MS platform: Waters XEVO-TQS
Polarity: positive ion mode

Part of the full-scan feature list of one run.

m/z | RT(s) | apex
346.233 | 909 | 3.8e6
346.297 | 909 | 3.7e6
346.105 | 909 | 3.5e6
346.041 | 909 | 3.4e6
346.169 | 909 | 3.3e6
161.569 | 909 | 3.1e6
162.209 | 909 | 3.0e6
345.785 | 909 | 3.0e6
250.796 | 909 | 2.6e6
250.668 | 909 | 2.2e6
252.781 | 909 | 2.0e6
252.973 | 909 | 2.0e6
253.037 | 909 | 2.0e6
252.653 | 909 | 1.9e6
252.397 | 909 | 1.9e6
162.017 | 912 | 4.7e6
161.889 | 912 | 4.5e6
239.915 | 912 | 4.4e6
240.171 | 912 | 4.3e6
239.979 | 912 | 4.0e6
268.143 | 912 | 3.9e6
240.107 | 912 | 3.9e6
240.299 | 912 | 3.8e6
161.633 | 912 | 3.8e6
239.851 | 912 | 3.6e6
162.145 | 912 | 3.5e6
334.647 | 912 | 3.5e6
345.913 | 912 | 3.2e6
268.207 | 912 | 3.1e6
239.787 | 912 | 2.6e6
252.589 | 912 | 2.4e6
250.604 | 912 | 2.3e6
250.540 | 912 | 2.2e6
163.617 | 912 | 2.0e6
373.948 | 912 | 1.9e6
358.202 | 912 | 1.9e6
167.202 | 912 | 1.7e6
326.454 | 912 | 1.7e6
356.282 | 912 | 1.6e6
362.491 | 915 | 4.7e6
